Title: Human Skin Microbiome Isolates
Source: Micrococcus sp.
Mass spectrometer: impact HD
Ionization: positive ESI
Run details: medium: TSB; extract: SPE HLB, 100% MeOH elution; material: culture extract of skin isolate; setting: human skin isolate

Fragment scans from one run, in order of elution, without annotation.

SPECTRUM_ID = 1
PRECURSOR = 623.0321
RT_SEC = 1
• (269.924 4%)
• (289.931 6%)
• (290.916 5%)
• (291.926 4%)
• (331.944 11%)
• (351.951 8%)
• (353.946 4%)
• (393.963 19%)
• (413.972 13%)
• (415.966 13%)
• (455.983 16%)
• (457.978 6%)
• (475.990 22%)
• (477.985 39%)
• (540.004 100%)
• (541.006 9%)
• (558.014 31%)
• (623.032 90%)
$$$$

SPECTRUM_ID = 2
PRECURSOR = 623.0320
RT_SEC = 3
• (125.964 4%)
• (269.924 4%)
• (287.935 5%)
• (289.932 7%)
• (291.926 4%)
• (329.948 4%)
• (331.945 12%)
• (333.940 4%)
• (351.950 7%)
• (353.947 4%)
• (373.957 5%)
• (393.964 24%)
• (413.971 14%)
• (415.966 14%)
• (455.982 21%)
• (457.978 6%)
• (475.989 21%)
• (477.986 40%)
• (540.004 100%)
• (541.005 9%)
• (558.015 34%)
• (623.032 87%)
$$$$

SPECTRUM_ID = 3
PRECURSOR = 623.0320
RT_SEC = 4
• (289.931 5%)
• (329.947 4%)
• (331.943 11%)
• (351.950 8%)
• (353.947 4%)
• (393.964 22%)
• (413.970 15%)
• (415.965 13%)
• (455.983 18%)
• (457.980 7%)
• (475.990 21%)
• (477.985 38%)
• (540.004 100%)
• (541.007 9%)
• (558.015 33%)
• (623.032 94%)
$$$$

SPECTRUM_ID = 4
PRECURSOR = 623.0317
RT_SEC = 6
• (287.936 4%)
• (289.931 7%)
• (331.943 13%)
• (351.952 9%)
• (353.947 5%)
• (393.963 20%)
• (395.959 4%)
• (413.971 15%)
• (415.966 13%)
• (455.982 19%)
• (457.981 6%)
• (475.990 21%)
• (477.985 40%)
• (478.984 4%)
• (540.004 100%)
• (541.007 10%)
• (558.015 32%)
• (623.031 90%)
$$$$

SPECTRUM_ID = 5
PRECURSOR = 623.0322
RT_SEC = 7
• (269.923 4%)
• (289.932 7%)
• (290.915 4%)
• (329.949 4%)
• (331.944 12%)
• (351.951 8%)
• (353.947 5%)
• (373.957 5%)
• (393.964 23%)
• (413.972 14%)
• (415.967 16%)
• (455.983 18%)
• (457.979 5%)
• (475.990 22%)
• (477.986 39%)
• (540.004 100%)
• (541.007 9%)
• (558.016 33%)
• (623.031 86%)
$$$$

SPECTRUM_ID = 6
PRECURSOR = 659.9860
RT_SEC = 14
• (104.962 4%)
• (112.866 8%)
• (122.898 10%)
• (136.914 6%)
• (164.007 5%)
• (164.906 4%)
• (175.103 9%)
• (191.057 100%)
• (192.059 7%)
• (192.981 6%)
• (197.085 7%)
• (207.034 72%)
• (209.031 7%)
• (216.904 6%)
• (219.065 67%)
• (220.066 8%)
• (223.006 10%)
• (225.007 6%)
• (235.041 48%)
• (240.954 7%)
• (242.912 5%)
• (256.928 5%)
• (258.885 5%)
• (317.015 5%)
• (319.061 5%)
• (321.022 5%)
• (327.040 6%)
• (333.005 9%)
• (338.848 4%)
• (359.158 22%)
• (373.006 4%)
• (375.126 5%)
• (387.164 11%)
• (427.145 5%)
• (446.997 5%)
• (527.245 8%)
$$$$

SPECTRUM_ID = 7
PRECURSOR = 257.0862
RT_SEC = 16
• (70.030 8%)
• (84.047 7%)
• (98.029 17%)
• (99.033 9%)
• (110.042 5%)
• (122.069 6%)
• (125.044 29%)
• (126.047 18%)
• (129.076 5%)
• (155.057 7%)
• (167.096 43%)
• (168.099 51%)
• (194.109 9%)
• (195.093 59%)
• (196.096 100%)
• (197.099 7%)
• (255.149 12%)
• (257.086 27%)
$$$$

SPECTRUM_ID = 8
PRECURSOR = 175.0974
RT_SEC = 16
• (70.030 100%)
• (116.042 12%)
• (130.071 26%)
• (158.069 5%)
• (175.097 7%)
$$$$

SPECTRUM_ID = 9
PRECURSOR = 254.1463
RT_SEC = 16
• (98.029 14%)
• (125.044 23%)
• (166.112 5%)
• (167.096 49%)
• (194.109 18%)
• (195.093 100%)
• (196.097 7%)
• (254.146 11%)
$$$$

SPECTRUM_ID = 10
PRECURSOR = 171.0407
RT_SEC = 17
• (70.030 31%)
• (82.017 4%)
• (83.027 5%)
• (84.047 9%)
• (91.022 6%)
• (96.013 5%)
• (106.035 14%)
• (110.042 12%)
• (123.042 6%)
• (124.048 21%)
• (126.065 6%)
• (130.066 4%)
• (134.034 100%)
• (135.036 6%)
• (148.992 7%)
• (152.047 26%)
• (169.053 8%)
• (171.041 94%)
$$$$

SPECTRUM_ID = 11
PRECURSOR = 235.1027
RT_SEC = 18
• (70.030 5%)
• (82.019 9%)
• (83.027 6%)
• (93.013 6%)
• (110.042 100%)
• (154.050 6%)
• (162.080 16%)
• (166.038 4%)
• (207.105 7%)
• (217.090 7%)
• (235.103 44%)
$$$$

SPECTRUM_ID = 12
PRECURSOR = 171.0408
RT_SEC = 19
• (70.031 12%)
• (84.047 15%)
• (86.063 7%)
• (106.035 9%)
• (130.975 6%)
• (134.034 77%)
• (135.035 16%)
• (152.047 11%)
• (169.075 8%)
• (171.041 100%)
$$$$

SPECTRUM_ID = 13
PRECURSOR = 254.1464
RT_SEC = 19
• (98.029 13%)
• (122.069 4%)
• (125.044 25%)
• (166.111 5%)
• (167.096 46%)
• (194.109 16%)
• (195.093 100%)
• (196.097 7%)
• (254.146 10%)
$$$$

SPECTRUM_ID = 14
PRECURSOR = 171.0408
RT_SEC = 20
• (84.048 6%)
• (106.035 5%)
• (110.041 7%)
• (124.048 11%)
• (134.034 100%)
• (135.037 13%)
• (152.046 16%)
• (153.051 5%)
• (171.041 39%)
$$$$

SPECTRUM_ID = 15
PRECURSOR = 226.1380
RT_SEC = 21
• (70.029 12%)
• (84.048 11%)
• (98.029 4%)
• (112.047 7%)
• (125.044 100%)
• (126.047 5%)
• (136.086 5%)
• (153.042 8%)
• (154.050 49%)
• (181.112 18%)
• (209.110 91%)
• (210.113 5%)
• (226.138 6%)
$$$$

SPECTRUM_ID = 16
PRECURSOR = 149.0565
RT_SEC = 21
• (77.004 11%)
• (80.015 10%)
• (81.009 15%)
• (83.026 32%)
• (84.010 13%)
• (84.048 45%)
• (91.021 21%)
• (92.027 9%)
• (95.028 19%)
• (96.037 22%)
• (102.025 9%)
• (103.024 25%)
• (105.040 9%)
• (107.029 11%)
• (109.010 39%)
• (110.005 17%)
• (120.052 36%)
• (121.048 12%)
• (123.064 42%)
• (127.023 100%)
• (131.034 11%)
• (133.025 19%)
• (135.003 17%)
$$$$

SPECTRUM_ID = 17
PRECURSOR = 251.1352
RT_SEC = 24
• (98.029 13%)
• (110.042 18%)
• (122.069 4%)
• (125.044 23%)
• (166.112 5%)
• (167.096 45%)
• (178.113 6%)
• (194.109 17%)
• (195.093 100%)
• (251.135 4%)
$$$$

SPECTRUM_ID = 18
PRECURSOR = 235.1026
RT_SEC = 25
• (70.029 5%)
• (82.019 7%)
• (83.026 4%)
• (93.014 5%)
• (110.042 67%)
• (128.023 23%)
• (132.018 6%)
• (146.035 100%)
• (162.079 10%)
• (207.105 5%)
• (217.091 5%)
• (235.102 31%)
$$$$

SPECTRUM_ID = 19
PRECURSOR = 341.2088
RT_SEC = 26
• (70.029 32%)
• (84.048 19%)
• (86.065 9%)
• (98.028 11%)
• (101.076 4%)
• (110.042 30%)
• (115.057 8%)
• (126.028 5%)
• (129.075 38%)
• (130.022 5%)
• (130.038 4%)
• (130.060 25%)
• (136.057 5%)
• (141.076 4%)
• (146.039 5%)
• (147.051 11%)
• (147.089 51%)
• (148.091 5%)
• (155.058 7%)
• (156.057 7%)
• (157.053 4%)
• (158.038 6%)
• (166.041 4%)
• (181.077 7%)
• (183.127 6%)
• (185.143 4%)
• (187.079 9%)
• (195.092 10%)
• (209.110 5%)
• (215.076 8%)
• (226.139 15%)
• (227.097 9%)
• (244.114 26%)
• (244.150 100%)
• (245.152 10%)
• (341.208 23%)
$$$$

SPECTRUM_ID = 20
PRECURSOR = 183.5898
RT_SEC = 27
• (83.027 10%)
• (86.064 9%)
• (93.013 12%)
• (110.042 100%)
• (156.053 4%)
$$$$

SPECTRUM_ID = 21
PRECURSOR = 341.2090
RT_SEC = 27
• (70.029 30%)
• (84.047 20%)
• (86.064 13%)
• (98.029 11%)
• (101.076 4%)
• (110.042 25%)
• (115.060 4%)
• (129.075 37%)
• (130.060 25%)
• (136.049 7%)
• (147.052 5%)
• (147.089 41%)
• (156.053 7%)
• (157.111 5%)
• (167.095 6%)
• (181.077 6%)
• (187.077 9%)
• (195.094 11%)
• (209.110 7%)
• (213.104 4%)
• (215.074 7%)
• (226.137 19%)
• (227.089 4%)
• (230.097 7%)
• (243.071 5%)
• (244.115 12%)
• (244.150 100%)
• (245.153 7%)
• (341.210 28%)
$$$$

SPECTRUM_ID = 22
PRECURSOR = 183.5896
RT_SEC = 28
• (83.027 11%)
• (86.064 8%)
• (93.013 11%)
• (110.042 100%)
• (156.053 6%)
$$$$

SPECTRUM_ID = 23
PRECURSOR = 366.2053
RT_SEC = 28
• (86.063 5%)
• (110.042 100%)
• (111.045 6%)
• (116.042 4%)
• (120.052 6%)
• (136.050 5%)
• (138.041 7%)
• (156.053 11%)
• (166.039 62%)
• (167.041 4%)
• (176.061 6%)
• (178.113 23%)
• (190.114 7%)
• (221.086 18%)
• (223.138 18%)
• (234.107 32%)
• (235.103 28%)
• (249.082 13%)
• (251.135 33%)
• (253.114 9%)
$$$$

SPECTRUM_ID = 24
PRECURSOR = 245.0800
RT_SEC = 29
• (125.044 41%)
• (153.078 11%)
• (181.076 100%)
• (182.079 7%)
$$$$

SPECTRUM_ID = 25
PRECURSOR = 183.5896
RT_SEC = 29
• (83.027 10%)
• (86.064 9%)
• (93.013 11%)
• (110.042 100%)
• (156.053 5%)
$$$$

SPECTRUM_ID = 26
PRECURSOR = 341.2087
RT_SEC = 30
• (70.030 25%)
• (84.047 18%)
• (86.062 8%)
• (98.029 12%)
• (110.042 20%)
• (115.059 6%)
• (120.052 10%)
• (126.027 5%)
• (129.075 34%)
• (130.061 23%)
• (130.975 5%)
• (137.054 4%)
• (147.088 42%)
• (156.054 8%)
• (158.035 6%)
• (167.094 4%)
• (181.076 8%)
• (183.130 4%)
• (195.095 8%)
• (196.096 6%)
• (209.112 5%)
• (215.072 8%)
• (222.029 4%)
• (226.138 16%)
• (230.095 7%)
• (243.075 5%)
• (244.116 5%)
• (244.150 100%)
• (245.154 7%)
• (319.053 5%)
• (341.209 24%)
$$$$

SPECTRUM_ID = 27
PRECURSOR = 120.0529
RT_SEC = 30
• (65.003 7%)
• (77.004 35%)
• (78.009 6%)
• (80.016 4%)
• (91.022 45%)
• (95.017 11%)
• (102.015 10%)
• (103.024 100%)
• (104.027 5%)
• (105.015 7%)
• (118.037 13%)
• (120.053 17%)
$$$$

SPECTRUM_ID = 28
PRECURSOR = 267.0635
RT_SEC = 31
• (70.029 6%)
• (84.047 13%)
• (98.944 6%)
• (100.045 4%)
• (103.024 12%)
• (107.019 18%)
• (110.042 31%)
• (120.053 100%)
• (121.056 10%)
• (122.043 5%)
• (130.976 23%)
• (136.037 12%)
• (148.988 18%)
• (156.053 4%)
• (166.038 5%)
• (166.063 18%)
• (167.000 10%)
• (167.070 5%)
• (176.033 43%)
• (176.987 12%)
• (177.039 4%)
• (178.073 7%)
• (179.063 5%)
• (181.076 5%)
• (203.060 36%)
• (267.063 41%)
$$$$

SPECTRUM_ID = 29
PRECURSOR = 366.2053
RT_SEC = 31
• (86.064 8%)
• (110.042 100%)
• (111.045 6%)
• (116.042 5%)
• (120.053 10%)
• (136.050 6%)
• (138.041 8%)
• (156.053 11%)
• (166.038 65%)
• (167.042 5%)
• (178.113 24%)
• (190.113 9%)
• (203.083 5%)
• (221.086 4%)
• (223.139 21%)
• (234.107 34%)
• (235.103 28%)
• (251.135 32%)
• (252.138 4%)
• (253.114 9%)
$$$$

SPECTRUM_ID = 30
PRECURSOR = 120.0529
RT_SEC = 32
• (77.004 46%)
• (91.022 54%)
• (93.037 5%)
• (95.017 14%)
• (102.016 8%)
• (103.024 100%)
• (104.028 8%)
• (105.014 13%)
• (118.036 9%)
• (120.052 12%)
$$$$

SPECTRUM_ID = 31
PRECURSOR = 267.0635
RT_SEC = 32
• (70.029 8%)
• (86.064 7%)
• (91.022 4%)
• (100.045 11%)
• (103.025 8%)
• (107.020 16%)
• (110.042 38%)
• (111.043 5%)
• (112.962 6%)
• (113.042 9%)
• (116.043 8%)
• (120.053 100%)
• (121.055 6%)
• (125.044 5%)
• (129.075 5%)
• (130.975 22%)
• (136.048 16%)
• (148.988 18%)
• (156.051 6%)
• (162.031 5%)
• (166.064 18%)
• (166.998 8%)
• (176.034 51%)
• (176.985 10%)
• (178.076 5%)
• (179.070 4%)
• (194.049 5%)
• (194.999 6%)
• (203.060 64%)
• (212.108 4%)
• (252.039 7%)
• (267.063 51%)
$$$$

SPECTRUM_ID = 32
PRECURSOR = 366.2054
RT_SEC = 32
• (86.064 6%)
• (110.042 100%)
• (111.045 5%)
• (136.050 9%)
• (138.041 7%)
• (156.053 12%)
• (166.039 63%)
• (167.042 5%)
• (178.113 22%)
• (190.114 9%)
• (203.084 8%)
• (223.138 19%)
• (234.107 34%)
• (235.104 28%)
• (251.135 34%)
• (253.115 8%)
$$$$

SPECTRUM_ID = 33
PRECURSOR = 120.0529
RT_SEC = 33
• (77.004 30%)
• (91.022 49%)
• (95.017 13%)
• (102.016 8%)
• (103.024 100%)
• (104.027 16%)
• (105.015 15%)
• (118.037 16%)
• (120.054 15%)
$$$$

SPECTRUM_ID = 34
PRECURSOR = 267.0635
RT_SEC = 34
• (70.030 15%)
• (86.064 11%)
• (91.021 12%)
• (96.013 8%)
• (98.945 9%)
• (100.045 13%)
• (107.019 54%)
• (110.042 79%)
• (112.964 7%)
• (113.042 7%)
• (116.042 9%)
• (120.053 89%)
• (121.002 6%)
• (122.043 9%)
• (125.044 11%)
• (129.077 8%)
• (130.975 60%)
• (136.049 33%)
• (141.041 9%)
• (148.988 41%)
• (156.054 7%)
• (162.033 7%)
• (166.039 10%)
• (166.064 17%)
• (167.000 13%)
• (176.034 74%)
• (176.986 16%)
• (177.038 9%)
• (178.076 16%)
• (194.047 12%)
• (194.997 7%)
• (203.061 100%)
• (221.071 9%)
• (230.122 8%)
• (234.107 7%)
• (267.063 98%)
$$$$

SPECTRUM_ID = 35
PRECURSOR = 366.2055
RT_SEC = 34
• (70.029 4%)
• (86.064 8%)
• (95.029 4%)
• (110.042 100%)
• (111.045 7%)
• (136.050 14%)
• (138.041 6%)
• (156.053 12%)
• (166.039 66%)
• (178.113 23%)
• (190.114 8%)
• (203.083 15%)
• (223.138 20%)
• (234.107 36%)
• (235.103 28%)
• (251.135 34%)
• (252.138 5%)
• (253.114 9%)
$$$$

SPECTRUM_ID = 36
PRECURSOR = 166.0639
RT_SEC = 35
• (77.004 5%)
• (79.020 5%)
• (91.022 10%)
• (93.038 9%)
• (103.024 99%)
• (104.028 6%)
• (120.053 100%)
• (121.056 5%)
$$$$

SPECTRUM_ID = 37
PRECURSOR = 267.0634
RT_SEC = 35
• (70.031 18%)
• (84.047 10%)
• (86.064 13%)
• (93.012 9%)
• (95.028 8%)
• (98.944 8%)
• (107.020 38%)
• (110.042 100%)
• (112.009 7%)
• (112.961 8%)
• (113.043 9%)
• (116.042 16%)
• (119.022 7%)
• (120.053 34%)
• (122.043 8%)
• (130.975 48%)
• (136.049 30%)
• (141.042 9%)
• (148.988 42%)
• (156.053 13%)
• (162.033 11%)
• (166.039 10%)
• (167.001 22%)
• (175.099 7%)
• (176.034 70%)
• (176.986 12%)
• (178.076 19%)
• (181.075 9%)
• (195.000 7%)
• (203.061 81%)
• (212.111 9%)
• (221.072 11%)
• (230.124 8%)
• (234.106 8%)
• (235.105 10%)
• (267.063 91%)
$$$$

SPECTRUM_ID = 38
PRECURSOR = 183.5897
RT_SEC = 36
• (83.027 11%)
• (86.064 9%)
• (93.013 11%)
• (110.042 100%)
• (111.045 4%)
• (156.053 4%)
$$$$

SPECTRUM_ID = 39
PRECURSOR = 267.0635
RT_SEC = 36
• (70.029 12%)
• (83.026 6%)
• (84.047 12%)
• (86.063 10%)
• (93.013 8%)
• (95.029 7%)
• (96.996 5%)
• (98.945 7%)
• (107.020 33%)
• (110.042 100%)
• (111.045 8%)
• (112.010 6%)
• (112.962 7%)
• (113.042 10%)
• (116.042 11%)
• (120.054 7%)
• (122.045 6%)
• (130.975 52%)
• (136.049 15%)
• (141.041 6%)
• (144.021 5%)
• (146.036 7%)
• (148.988 26%)
• (156.052 13%)
• (162.033 7%)
• (164.087 7%)
• (166.039 10%)
• (167.000 10%)
• (176.033 28%)
• (176.985 11%)
• (178.077 18%)
• (194.048 5%)
• (203.060 31%)
• (212.109 5%)
• (234.106 5%)
• (267.063 29%)
$$$$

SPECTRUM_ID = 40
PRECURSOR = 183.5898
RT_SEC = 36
• (70.029 4%)
• (83.027 10%)
• (86.064 9%)
• (93.013 10%)
• (110.042 100%)
• (156.053 4%)
$$$$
